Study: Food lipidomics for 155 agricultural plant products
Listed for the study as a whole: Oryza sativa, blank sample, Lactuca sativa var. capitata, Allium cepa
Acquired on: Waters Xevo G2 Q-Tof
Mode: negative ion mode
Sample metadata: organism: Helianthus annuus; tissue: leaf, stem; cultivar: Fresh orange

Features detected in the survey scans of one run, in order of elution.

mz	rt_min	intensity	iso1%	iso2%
696.460	10.73	4.2e2	-	-
485.280	10.73	2.2e2	-	-
669.453	10.74	5.0e2	56	-
125.036	10.74	1.7e2	-	-
698.484	10.74	2.2e2	-	-
756.445	10.75	2.7e2	-	-
142.886	10.75	1.6e2	-	-
106.041	10.75	1.6e2	-	-
734.461	10.75	2.0e2	-	-
320.713	10.76	2.6e2	-	-
134.035	10.76	2.2e2	-	-
144.879	10.78	3.0e2	-	-
757.449	10.79	1.9e2	-	-
136.053	10.79	1.6e2	-	-
124.051	10.79	2.4e2	-	-
106.041	10.80	2.2e2	-	-
127.053	10.80	2.4e2	-	-
670.459	10.81	2.9e2	-	-
672.476	10.81	5.1e2	-	-
195.809	10.81	1.7e2	-	-
102.932	10.81	1.5e2	-	-
694.439	10.82	3.2e2	-	-
144.883	10.82	3.2e2	-	-
320.709	10.82	2.3e2	-	-
698.486	10.82	2.2e2	-	-
142.884	10.83	2.2e2	-	-
142.881	10.84	5.0e2	-	-
937.527	10.84	3.4e2	-	-
756.445	10.84	3.2e2	-	-
691.430	10.84	2.8e2	-	-
763.454	10.85	1.8e2	-	-
669.449	10.85	7.3e2	49	-
136.052	10.85	1.8e2	-	-
793.437	10.85	1.8e2	-	-
106.040	10.85	1.7e2	-	-
159.976	10.85	1.6e2	-	-
753.429	10.86	1.7e2	-	-
698.475	10.87	2.9e2	-	-
938.535	10.87	2.6e2	-	-
146.967	10.87	1.5e2	-	-
127.051	10.87	1.8e2	-	-
162.893	10.87	1.5e2	-	-
322.713	10.87	1.5e2	-	-
123.053	10.88	2.9e2	-	-
320.714	10.89	2.3e2	-	-
182.836	10.89	2.1e2	-	-
699.499	10.89	2.2e2	-	-
951.507	10.89	2.0e2	-	-
937.513	10.90	2.1e2	-	-
146.882	10.90	2.3e2	-	-
201.961	10.90	1.9e2	-	-
734.466	10.90	1.6e2	-	-
100.935	10.91	5.3e2	-	-
231.934	10.91	2.4e2	-	-
670.462	10.91	3.0e2	-	-
692.416	10.91	1.7e2	-	-
150.072	10.91	1.6e2	-	-
320.717	10.92	2.2e2	-	-
106.039	10.93	1.9e2	-	-
127.051	10.93	1.9e2	-	-
113.033	10.93	1.5e2	-	-
123.056	10.94	2.9e2	-	-
187.940	10.94	1.5e2	-	-
124.054	10.94	1.6e2	-	-
136.050	10.94	1.6e2	-	-
320.723	10.95	1.7e2	-	-
672.471	10.95	6.2e2	-	-
106.042	10.95	2.6e2	-	-
758.456	10.95	1.8e2	-	-
951.520	10.95	1.6e2	-	-
144.884	10.96	3.5e2	-	-
694.453	10.96	5.4e2	-	-
137.009	10.96	2.2e2	-	-
938.542	10.96	1.9e2	-	-
698.493	10.96	1.8e2	-	-
669.442	10.97	6.8e2	-	-
197.809	10.97	2.4e2	-	-
109.034	10.97	2.3e2	-	-
320.718	10.97	2.1e2	-	-
769.443	10.97	2.1e2	-	-
120.056	10.97	1.7e2	-	-
109.040	10.98	7.2e2	-	-
673.470	10.98	2.6e2	-	-
144.880	10.98	2.6e2	-	-
758.465	10.99	1.9e2	-	-
106.038	10.99	2.1e2	-	-
669.447	10.99	6.8e2	-	-
938.526	10.99	3.2e2	66	-
101.932	10.99	1.8e2	-	-
699.502	11.00	1.8e2	-	-
729.420	11.00	1.8e2	-	-
123.059	11.00	2.9e2	-	-
167.874	11.01	2.0e2	-	-
142.881	11.02	2.4e2	-	-
136.053	11.02	1.9e2	-	-
735.477	11.02	1.8e2	-	-
107.024	11.02	2.7e2	-	-
756.446	11.03	4.4e2	-	-
672.467	11.03	5.4e2	-	-
127.053	11.03	1.9e2	-	-
320.718	11.03	2.7e2	-	-
670.442	11.04	3.0e2	-	-
148.051	11.04	3.1e2	-	-
164.892	11.04	2.1e2	-	-
734.461	11.04	1.8e2	-	-
146.966	11.05	2.5e2	-	-
696.467	11.05	4.6e2	-	-
197.810	11.05	2.3e2	-	-
754.435	11.05	1.6e2	-	-
159.975	11.05	2.4e2	-	-
670.458	11.06	2.8e2	-	-
182.839	11.06	2.0e2	-	-
691.435	11.06	3.8e2	-	-
699.493	11.06	2.0e2	-	-
146.971	11.06	1.8e2	-	-
158.972	11.07	6.2e2	-	-
123.054	11.07	3.4e2	-	-
134.036	11.07	2.6e2	-	-
696.462	11.08	4.2e2	-	-
735.461	11.08	2.1e2	-	-
120.052	11.09	1.6e2	-	-
322.717	11.09	5.0e2	-	-
377.274	11.09	2.3e2	-	-
110.040	11.09	1.9e2	-	-
669.446	11.10	6.0e2	-	-
124.050	11.10	1.9e2	-	-
106.041	11.10	2.4e2	-	-
146.962	11.10	3.0e2	-	-
231.931	11.10	2.2e2	-	-
148.048	11.11	1.7e2	-	-
696.469	11.12	4.7e2	-	-
130.041	11.12	2.0e2	-	-
769.452	11.13	2.5e2	-	-
870.628	11.13	2.2e2	-	-
320.721	11.13	3.8e2	-	-
938.545	11.13	2.4e2	-	-
142.881	11.13	3.0e2	-	-
123.057	11.13	1.9e2	-	-
734.472	11.14	1.8e2	-	-
127.052	11.14	1.6e2	-	-
781.459	11.14	1.5e2	-	-
106.041	11.15	2.6e2	-	-
756.436	11.16	3.3e2	-	-
672.465	11.16	7.2e2	-	-
670.460	11.16	2.6e2	-	-
148.053	11.17	2.0e2	-	-
694.459	11.17	5.0e2	-	-
697.482	11.17	4.6e2	-	-
199.806	11.17	2.3e2	-	-
133.040	11.18	2.4e2	-	-
146.967	11.18	2.3e2	-	-
937.541	11.19	3.2e2	-	-
144.881	11.19	3.2e2	-	-
938.529	11.19	2.4e2	-	-
106.041	11.19	2.2e2	-	-
136.051	11.19	1.6e2	-	-
694.450	11.19	3.5e2	-	-
758.470	11.20	2.0e2	-	-
669.450	11.20	5.4e2	-	-
219.846	11.20	1.5e2	-	-
672.480	11.20	3.5e2	-	-
324.713	11.21	1.7e2	-	-
134.037	11.22	1.9e2	-	-
197.812	11.22	3.4e2	-	-
127.047	11.22	2.7e2	-	-
146.963	11.22	1.9e2	-	-
123.054	11.23	2.1e2	-	-
130.042	11.23	1.8e2	-	-
142.881	11.23	3.0e2	-	-
672.470	11.24	6.0e2	-	-
669.443	11.24	6.2e2	-	-
694.435	11.24	2.2e2	-	-
322.713	11.25	2.5e2	-	-
691.423	11.25	2.1e2	-	-
670.461	11.25	2.1e2	-	-
195.809	11.25	1.9e2	-	-
144.884	11.27	2.4e2	-	-
729.439	11.27	1.5e2	-	-
120.060	11.28	2.4e2	-	-
134.035	11.28	1.5e2	-	-
139.007	11.28	1.9e2	-	-
691.439	11.28	3.0e2	-	-
146.964	11.29	2.4e2	-	-
937.542	11.29	2.8e2	-	-
127.051	11.29	1.7e2	-	-
697.485	11.30	4.7e2	-	-
729.427	11.30	1.6e2	-	-
670.446	11.30	1.6e2	-	-
187.944	11.30	2.2e2	-	-
121.033	11.31	3.1e2	-	-
150.071	11.31	2.4e2	-	-
139.049	11.31	2.1e2	-	-
952.519	11.32	1.9e2	-	-
197.810	11.32	2.0e2	-	-
791.407	11.33	2.1e2	-	-
106.039	11.33	2.1e2	-	-
124.050	11.33	1.6e2	-	-
699.498	11.33	1.5e2	-	-
158.974	11.35	5.4e2	-	-
691.430	11.35	5.2e2	-	-
320.714	11.35	3.0e2	-	-
322.717	11.35	2.2e2	-	-
698.490	11.35	2.2e2	-	-
937.516	11.35	1.6e2	-	-
195.812	11.37	2.2e2	-	-
157.930	11.37	2.0e2	-	-
110.038	11.37	2.0e2	-	-
729.433	11.38	1.9e2	-	-
758.447	11.38	1.8e2	-	-
670.448	11.39	2.1e2	-	-
159.976	11.39	1.5e2	-	-
673.468	11.39	2.0e2	-	-
201.959	11.40	1.8e2	-	-
120.056	11.40	1.6e2	-	-
696.468	11.40	5.5e2	-	-
938.537	11.40	1.9e2	-	-
197.811	11.41	2.7e2	-	-
669.442	11.42	6.5e2	-	-
142.884	11.42	2.1e2	-	-
144.881	11.42	2.9e2	-	-
694.452	11.42	4.2e2	-	-
320.717	11.42	2.8e2	-	-
187.943	11.42	2.3e2	-	-
121.039	11.43	2.0e2	-	-
670.460	11.43	4.6e2	-	-
673.488	11.44	2.0e2	-	-
101.934	11.44	1.8e2	-	-
219.844	11.44	2.6e2	-	-
123.055	11.44	2.1e2	-	-
157.933	11.44	2.3e2	-	-
691.426	11.44	2.0e2	-	-
697.479	11.45	4.2e2	-	-
692.442	11.45	1.6e2	-	-
136.055	11.45	1.6e2	-	-
146.965	11.46	2.9e2	-	-
159.979	11.46	1.7e2	-	-
180.838	11.46	6.6e2	-	-
106.040	11.46	2.8e2	-	-
322.712	11.47	2.4e2	-	-
696.473	11.47	4.4e2	-	-
136.048	11.47	2.0e2	-	-
219.843	11.47	1.9e2	-	-
672.468	11.48	6.2e2	-	-
791.413	11.48	1.7e2	-	-
286.754	11.49	1.8e2	-	-
691.445	11.49	2.9e2	-	-
144.883	11.50	2.8e2	-	-
432.630	11.50	1.5e2	-	-
698.504	11.51	1.6e2	-	-
669.449	11.51	5.7e2	-	-
112.996	11.52	2.1e2	-	-
769.435	11.52	1.5e2	-	-
938.528	11.52	1.9e2	-	-
320.716	11.53	2.5e2	-	-
142.878	11.53	3.5e2	-	-
756.443	11.53	1.8e2	-	-
696.469	11.55	4.3e2	-	-
219.843	11.55	1.8e2	-	-
669.450	11.56	6.4e2	-	-
697.480	11.56	4.6e2	-	-
694.447	11.56	3.8e2	-	-
123.053	11.57	3.4e2	-	-
106.039	11.57	2.1e2	-	-
187.940	11.58	1.5e2	-	-
937.534	11.59	4.2e2	-	-
124.050	11.59	1.7e2	-	-
938.524	11.61	2.3e2	-	-
696.458	11.61	2.8e2	-	-
952.525	11.61	2.1e2	-	-
245.948	11.61	1.6e2	-	-
769.428	11.61	1.6e2	-	-
672.470	11.62	6.0e2	-	-
187.944	11.62	2.8e2	-	-
739.455	11.62	2.2e2	-	-
780.448	11.62	2.0e2	-	-
144.881	11.63	3.8e2	-	-
148.051	11.63	2.8e2	-	-
139.006	11.63	1.8e2	-	-
734.452	11.64	1.7e2	-	-
123.056	11.64	2.3e2	-	-
727.416	11.64	1.5e2	-	-
673.477	11.64	3.7e2	-	-
142.884	11.64	3.0e2	-	-
769.423	11.64	1.5e2	-	-
182.835	11.65	2.0e2	-	-
106.040	11.65	1.9e2	-	-
692.438	11.66	2.0e2	-	-
669.457	11.66	6.0e2	-	-
101.935	11.66	1.5e2	-	-
758.456	11.67	1.6e2	-	-
158.976	11.67	7.4e2	-	-
699.487	11.67	3.3e2	-	-
694.454	11.68	5.6e2	-	-
673.484	11.68	4.7e2	-	-
124.053	11.68	1.7e2	-	-
231.934	11.68	1.6e2	-	-
669.450	11.69	6.7e2	-	-
951.497	11.69	1.5e2	-	-
670.442	11.69	3.8e2	-	-
254.871	11.70	3.3e2	-	-
938.525	11.70	2.0e2	-	-
142.879	11.70	2.0e2	-	-
780.428	11.73	1.7e2	-	-
320.713	11.73	2.1e2	-	-
697.477	11.73	5.0e2	-	-
137.008	11.73	2.9e2	-	-
734.458	11.73	2.4e2	-	-
201.955	11.73	1.7e2	-	-
148.053	11.75	2.7e2	-	-
150.066	11.75	2.1e2	-	-
245.948	11.76	2.3e2	-	-
322.717	11.78	2.5e2	-	-
673.477	11.79	3.5e2	-	-
758.459	11.79	2.9e2	-	-
127.051	11.79	1.6e2	-	-
121.044	11.80	2.0e2	-	-
197.807	11.80	1.9e2	-	-
696.466	11.80	3.9e2	-	-
142.884	11.80	3.6e2	-	-
144.876	11.80	2.6e2	-	-
672.469	11.81	6.7e2	-	-
106.040	11.81	2.1e2	-	-
692.429	11.81	1.7e2	-	-
669.449	11.81	7.3e2	-	-
195.815	11.81	2.2e2	-	-
146.969	11.82	1.9e2	-	-
219.847	11.82	1.7e2	-	-
697.481	11.83	4.8e2	-	-
320.713	11.83	2.9e2	-	-
231.927	11.84	2.6e2	-	-
134.035	11.84	2.4e2	-	-
157.935	11.84	1.9e2	-	-
691.437	11.85	2.8e2	-	-
485.280	11.85	1.8e2	-	-
107.025	11.85	2.1e2	-	-
187.939	11.85	2.4e2	-	-
324.715	11.85	1.9e2	-	-
937.528	11.86	3.4e2	-	-
753.419	11.86	2.8e2	-	-
110.040	11.86	1.6e2	-	-
182.837	11.86	3.0e2	-	-
670.459	11.87	2.9e2	-	-
320.718	11.87	2.5e2	-	-
106.039	11.87	3.3e2	-	-
813.382	11.87	1.5e2	-	-
780.455	11.88	1.9e2	-	-
101.935	11.89	1.9e2	-	-
758.464	11.89	1.6e2	-	-
159.974	11.89	1.5e2	-	-
691.427	11.89	3.9e2	-	-
144.882	11.89	2.9e2	-	-
937.546	11.90	1.7e2	-	-
729.418	11.90	1.7e2	-	-
187.943	11.90	2.2e2	-	-
938.531	11.90	1.9e2	82	-
231.930	11.90	5.0e2	-	-
672.465	11.91	5.7e2	37	-
669.464	11.91	4.1e2	-	-
778.416	11.91	2.7e2	-	-
696.473	11.92	4.2e2	-	-
697.480	11.93	3.9e2	-	-
756.450	11.94	2.0e2	-	-
158.978	11.95	5.9e2	-	-
670.451	11.95	2.6e2	-	-
699.498	11.95	1.7e2	-	-
139.010	11.95	1.5e2	-	-
324.711	11.96	1.7e2	-	-
123.054	11.97	3.8e2	-	-
320.714	11.97	3.2e2	-	-
142.883	11.97	2.4e2	-	-
769.423	11.97	1.7e2	-	-
231.934	11.98	2.1e2	-	-
322.718	11.99	3.8e2	-	-
125.033	11.99	2.7e2	-	-
756.445	12.00	2.8e2	-	-
694.451	12.01	5.9e2	-	-
144.881	12.01	2.7e2	-	-
758.468	12.01	2.1e2	-	-
735.460	12.01	1.6e2	-	-
146.963	12.02	2.4e2	-	-
182.836	12.02	1.7e2	-	-
673.468	12.02	3.8e2	-	-
754.427	12.02	1.6e2	-	-
696.458	12.03	5.3e2	-	-
755.439	12.03	1.8e2	-	-
870.622	12.03	1.8e2	-	-
219.839	12.03	1.8e2	-	-
144.879	12.03	1.6e2	-	-
137.034	12.04	3.4e2	-	-
670.466	12.04	2.3e2	-	-
197.807	12.04	1.9e2	-	-
322.712	12.05	4.0e2	-	-
320.720	12.05	2.2e2	-	-
124.050	12.05	1.8e2	-	-
158.977	12.05	6.2e2	-	-
937.523	12.06	2.2e2	-	-
698.486	12.06	1.9e2	-	-
144.884	12.07	2.2e2	-	-
953.523	12.07	1.5e2	-	-
121.040	12.07	2.8e2	-	-
